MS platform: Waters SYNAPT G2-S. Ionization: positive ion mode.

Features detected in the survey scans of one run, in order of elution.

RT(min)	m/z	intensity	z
9.28	234.894	3.0e2	-
9.28	221.163	2.8e2	-
9.28	230.147	2.7e2	-
9.28	351.256	2.6e2	-
9.28	371.161	2.5e2	-
9.28	605.385	2.4e2	-
9.28	175.097	1.9e2	-
9.36	531.384	1.7e3	1
9.36	487.357	1.7e3	1
9.36	187.126	1.3e3	-
9.36	199.180	1.2e3	-
9.36	526.427	5.7e2	-
9.36	374.303	5.7e2	-
9.36	339.249	4.8e2	-
9.36	249.145	3.3e2	-
9.36	158.154	3.3e2	-
9.36	377.263	3.1e2	-
9.36	488.867	2.2e2	-
9.36	126.078	1.8e2	-
9.42	171.149	2.0e3	1
9.42	166.084	1.5e3	-
9.42	224.029	9.9e2	-
9.42	174.127	9.8e2	-
9.42	213.147	9.1e2	-
9.42	319.259	7.3e2	-
9.42	293.171	7.3e2	-
9.42	285.203	7.0e2	-
9.42	220.112	6.6e2	-
9.42	294.938	6.0e2	-
9.42	622.470	5.1e2	-
9.42	343.171	4.2e2	-
9.42	192.139	4.0e2	-
9.42	307.150	3.9e2	-
9.42	329.207	3.7e2	-
9.42	235.205	3.0e2	-
9.42	684.202	3.0e2	-
9.42	338.340	2.7e2	-
9.42	410.855	2.3e2	-
9.42	664.515	2.1e2	-
9.42	514.872	2.1e2	-
9.42	514.794	1.9e2	-
9.50	327.228	1.5e3	-
9.50	427.244	1.3e3	-
9.50	179.064	1.2e3	-
9.50	207.110	1.0e3	-
9.50	185.889	7.0e2	-
9.50	375.213	6.3e2	-
9.50	148.112	4.9e2	-
9.50	149.082	4.8e2	-
9.50	258.279	4.7e2	-
9.50	193.132	4.4e2	-
9.50	195.123	4.1e2	-
9.50	151.086	3.9e2	-
9.50	302.077	3.8e2	-
9.50	155.155	3.8e2	-
9.50	114.092	3.8e2	-
9.50	235.130	3.7e2	-
9.50	291.154	3.5e2	-
9.50	359.203	3.1e2	-
9.50	308.207	3.0e2	-
9.50	323.123	2.9e2	-
9.50	126.066	2.9e2	-
9.50	354.893	2.8e2	-
9.50	269.206	2.8e2	-
9.50	232.170	2.6e2	-
9.50	153.067	2.5e2	-
9.50	378.821	2.5e2	-
9.50	660.796	2.5e2	-
9.50	237.110	2.5e2	-
9.50	259.151	2.4e2	-
9.50	264.928	2.3e2	-
9.50	404.823	1.9e2	-
9.50	550.622	1.9e2	-
9.56	256.263	2.8e3	-
9.56	619.435	1.6e3	-
9.56	425.286	9.7e2	-
9.56	200.862	9.3e2	-
9.56	420.884	8.7e2	-
9.56	317.120	6.5e2	-
9.56	566.890	6.1e2	-
9.56	150.102	5.2e2	-
9.56	361.145	4.6e2	-
9.56	268.849	4.3e2	-
9.56	290.074	3.9e2	-
9.56	376.317	3.9e2	-
9.56	349.180	3.6e2	-
9.56	151.097	3.6e2	-
9.56	207.097	3.4e2	-
9.56	388.094	3.2e2	-
9.56	231.083	2.8e2	-
9.56	237.172	2.2e2	-
9.56	223.092	2.1e2	-
9.56	405.173	2.1e2	-
9.56	626.839	1.9e2	-
9.56	272.195	1.7e2	-
9.62	536.163	1.7e3	-
9.62	261.109	1.7e3	-
9.62	557.093	1.2e3	-
9.62	329.227	1.2e3	-
9.62	218.107	9.0e2	-
9.62	331.208	8.4e2	-
9.62	541.120	6.7e2	-
9.62	136.048	5.5e2	-
9.62	216.127	5.4e2	-
9.62	285.130	5.0e2	-
9.62	138.055	4.6e2	-
9.62	255.118	4.2e2	-
9.62	181.095	3.6e2	-
9.62	104.071	3.3e2	-
9.62	267.096	3.1e2	-
9.62	258.138	2.7e2	-
9.62	150.977	2.5e2	-
9.62	133.086	2.4e2	-
9.62	303.056	2.4e2	-
9.69	273.166	2.7e3	-
9.69	357.202	1.8e3	-
9.69	301.074	1.6e3	-
9.69	261.130	1.3e3	-
9.69	194.118	9.1e2	-
9.69	233.078	8.2e2	-
9.69	125.071	7.2e2	-
9.69	128.953	6.3e2	-
9.69	299.109	4.5e2	-
9.69	524.824	4.4e2	-
9.69	456.837	4.3e2	-
9.69	287.145	4.0e2	-
9.69	251.125	3.8e2	-
9.69	333.150	3.8e2	-
9.69	175.083	3.8e2	-
9.69	182.894	3.8e2	-
9.69	770.849	3.8e2	-
9.69	166.108	3.4e2	-
9.69	180.101	3.3e2	-
9.69	592.810	3.1e2	-
9.69	705.130	2.3e2	-
9.69	217.081	2.1e2	-
9.75	315.177	9.3e2	-
9.75	353.265	7.8e2	-
9.75	273.094	6.2e2	-
9.75	383.275	5.8e2	-
9.75	361.243	4.2e2	-
9.75	130.160	2.4e2	-
9.75	192.113	2.3e2	-
9.83	362.925	2.1e3	-
9.83	250.177	1.0e3	-
9.83	114.066	9.6e2	-
9.83	320.863	8.1e2	-
9.83	388.849	5.6e2	-
9.83	265.140	4.7e2	-
9.83	259.115	4.2e2	-
9.83	310.833	4.0e2	-
9.83	134.097	3.7e2	-
9.83	153.114	3.5e2	-
9.83	189.051	3.1e2	-
9.83	191.103	2.9e2	-
9.83	164.143	2.9e2	-
9.83	247.092	2.4e2	-
9.83	168.113	2.3e2	-
9.83	120.081	2.3e2	-
9.83	191.029	2.0e2	-
9.83	122.071	1.6e2	-
9.89	457.348	1.7e3	-
9.89	413.321	1.6e3	-
9.89	171.100	1.1e3	-
9.89	301.161	8.3e2	-
9.89	261.145	5.8e2	-
9.89	257.039	5.5e2	-
9.89	634.873	4.7e2	-
9.89	488.870	4.1e2	-
9.89	692.830	3.6e2	-
9.89	225.110	3.5e2	-
9.89	313.162	3.3e2	-
9.89	182.057	3.1e2	-
9.89	787.578	1.7e2	-
9.97	252.876	1.3e3	-
9.97	354.284	7.2e2	-
9.97	343.130	6.4e2	-
9.97	231.120	6.2e2	-
9.97	291.157	4.7e2	-
9.97	136.021	3.7e2	-
9.97	165.101	3.4e2	-
9.97	229.068	3.3e2	-
9.97	161.019	3.1e2	-
9.97	139.123	2.5e2	-
9.97	172.150	2.4e2	-
9.97	294.174	2.4e2	-
9.97	271.113	2.4e2	-
9.97	277.101	2.2e2	-
9.97	210.084	2.1e2	-
10.02	257.135	1.4e3	-
10.02	466.317	1.3e3	-
10.02	215.088	1.1e3	-
10.02	213.145	1.0e3	-
10.02	230.247	8.7e2	-
10.02	379.112	6.0e2	-
10.02	327.098	5.7e2	-
10.02	307.187	5.4e2	-
10.02	157.083	4.7e2	-
10.02	317.135	4.7e2	-
10.02	152.118	4.7e2	-
10.02	350.251	4.2e2	-
10.02	465.317	3.2e2	-
10.02	153.102	3.1e2	-
10.02	165.048	2.4e2	-
10.02	163.123	2.4e2	-
10.08	201.110	5.3e2	-
10.08	447.098	4.6e2	-
10.08	329.191	4.1e2	-
10.08	335.217	2.4e2	-
10.08	180.066	2.2e2	-
10.08	195.121	2.1e2	-
10.08	257.099	2.0e2	-
10.08	370.868	2.0e2	-
10.08	301.125	1.9e2	-
10.08	136.075	1.8e2	-
10.16	108.080	4.6e2	-
10.16	199.094	3.4e2	-
10.16	691.486	3.2e2	-
10.16	150.091	3.0e2	-
10.16	310.912	2.6e2	-
10.16	841.760	2.5e2	-
10.16	231.098	1.6e2	-
10.21	385.233	1.0e3	-
10.21	566.885	6.9e2	-
10.21	383.312	6.6e2	-
10.21	259.093	4.0e2	-
10.21	427.337	4.0e2	-
10.21	137.071	4.0e2	-
10.21	227.126	3.9e2	-
10.21	401.209	3.8e2	-
10.21	178.159	3.1e2	-
10.21	208.131	2.5e2	-
10.29	430.912	1.7e3	-
10.29	495.337	8.0e2	-
10.29	140.068	7.2e2	-
10.29	702.858	4.7e2	-
10.29	290.074	2.8e2	-
10.29	332.325	2.7e2	-
10.29	167.089	2.3e2	-
10.29	267.099	2.2e2	-
10.35	378.899	8.8e2	-
10.35	175.034	5.5e2	-
10.35	718.833	2.0e2	-
10.35	406.950	1.8e2	-
10.35	203.064	1.6e2	-
10.35	611.175	1.5e2	-
10.43	255.120	5.0e2	-
10.43	354.289	3.6e2	-
10.43	838.834	2.9e2	-
10.43	249.109	2.4e2	-
10.43	214.252	1.8e2	-
10.43	329.225	1.6e2	-
10.43	299.147	1.5e2	-
10.49	524.358	1.6e3	-
10.49	624.845	4.0e2	-
10.49	147.092	3.5e2	-
10.49	190.109	3.2e2	-
10.49	121.040	3.0e2	-
10.49	268.850	2.9e2	-
10.49	203.128	2.1e2	-
10.49	241.104	2.0e2	-
10.49	262.180	1.9e2	-
10.54	446.886	6.2e2	-
10.54	167.080	4.4e2	-
10.54	474.936	2.4e2	-
10.54	141.103	2.4e2	-
10.54	284.329	2.1e2	-
10.54	102.128	2.1e2	-
10.54	177.101	2.1e2	-
10.54	153.064	2.0e2	-
10.54	174.103	1.9e2	-
10.54	336.927	1.7e2	-
10.62	429.239	2.3e3	-
10.62	187.094	8.4e2	-
10.62	109.076	6.3e2	-
10.62	556.856	3.9e2	-
10.62	216.123	3.5e2	-
10.62	161.107	3.0e2	-
10.62	361.235	3.0e2	-
10.62	167.117	2.9e2	-
10.62	259.153	2.5e2	-
10.62	156.081	2.2e2	-
10.62	359.199	1.7e2	-
10.68	498.899	7.8e2	-
10.68	125.107	6.9e2	-
10.68	429.237	6.6e2	-
10.68	366.139	5.0e2	-
10.68	192.138	3.7e2	-
10.68	221.161	2.9e2	-
10.68	760.824	2.5e2	-
10.68	123.941	2.3e2	-
10.75	553.377	1.7e3	-
10.75	178.123	5.1e2	-
10.75	236.164	4.3e2	-
10.75	267.119	2.9e2	-
10.75	175.097	2.7e2	-
10.75	350.259	2.3e2	-
10.75	247.092	1.5e2	-
10.81	106.951	7.8e2	-
10.81	385.291	3.1e2	-
10.81	190.135	2.6e2	-
10.81	195.121	2.3e2	-
10.81	206.191	2.2e2	-
10.81	275.144	1.8e2	-
10.81	339.157	1.5e2	-
10.81	329.208	1.4e2	-
10.89	338.340	1.6e3	-
10.89	771.605	4.1e2	-
10.89	375.249	2.3e2	-
10.89	132.081	2.2e2	-
10.89	275.161	2.1e2	-
10.89	361.246	1.9e2	-
10.89	302.166	1.8e2	-
10.89	336.837	1.8e2	-
10.95	161.018	4.0e2	-
10.95	135.091	3.1e2	-
10.95	321.203	2.6e2	-
10.95	828.806	2.5e2	-
10.95	438.856	2.5e2	-
10.95	235.094	2.1e2	-
10.95	180.068	1.7e2	-
10.95	228.232	1.6e2	-
11.00	582.401	6.4e2	-
11.00	745.591	4.2e2	-
11.00	456.838	3.1e2	-
11.00	181.108	2.6e2	-
11.00	192.113	2.5e2	-
11.00	156.042	1.8e2	-
11.00	155.119	1.5e2	-
11.00	145.105	1.5e2	-
11.08	135.003	1.1e3	-
11.08	221.077	3.8e2	-
11.08	422.880	3.8e2	-
11.08	190.098	2.8e2	-
11.08	200.237	2.8e2	-
11.08	126.087	2.7e2	-
11.08	582.860	2.4e2	-
11.08	235.166	1.9e2	-
11.08	192.174	1.9e2	-
11.08	232.170	1.6e2	-
11.08	202.133	1.4e2	-
11.14	239.089	9.1e2	-
11.14	273.129	4.3e2	-
11.14	634.877	4.2e2	-
11.14	136.087	4.0e2	-
11.14	165.048	2.3e2	-
11.14	310.911	2.3e2	-
11.14	327.175	2.1e2	-
11.14	421.332	2.0e2	-
11.14	191.030	1.4e2	-
11.22	457.272	7.0e2	-
11.22	336.128	3.5e2	-
11.22	243.083	1.9e2	-
11.22	158.029	1.5e2	-
11.22	259.128	1.3e2	-
11.27	329.232	3.5e2	-
11.27	447.900	2.5e2	-
11.27	382.315	2.3e2	-
11.27	351.255	1.7e2	-
11.27	356.283	1.5e2	-
11.35	611.921	6.6e2	-
11.41	130.065	5.0e2	-
11.41	204.123	4.3e2	-
11.41	436.857	4.0e2	-
11.41	608.943	3.9e2	-
11.41	249.145	3.2e2	-
11.41	291.155	3.0e2	-
11.41	164.144	3.0e2	-
11.41	189.050	2.7e2	-
11.41	184.980	2.6e2	-
11.41	142.123	1.7e2	-
11.41	182.894	1.2e2	-
11.46	357.146	1.4e3	1
11.46	162.102	6.1e2	-
11.46	307.152	2.6e2	-
11.46	130.159	2.4e2	-
11.46	298.241	1.7e2	-
11.46	177.013	1.7e2	-
11.54	242.925	1.4e3	-
11.54	243.120	1.1e3	-
11.54	185.115	8.7e2	-
11.54	158.096	8.0e2	-
11.54	332.331	4.4e2	-
11.54	289.126	3.3e2	-
11.54	841.753	3.3e2	-
11.54	262.112	3.3e2	-
11.54	361.240	2.4e2	-
11.54	134.097	2.3e2	-
11.54	455.309	2.3e2	-
11.54	194.128	2.3e2	-
11.54	338.108	2.3e2	-
11.54	165.139	2.3e2	-
11.54	267.156	2.1e2	-
11.54	760.814	1.9e2	-
11.54	311.218	1.7e2	-
11.60	138.103	9.9e2	-
11.60	174.938	5.6e2	-
11.60	447.904	4.6e2	-
11.60	152.082	3.1e2	-
11.60	126.067	2.2e2	-
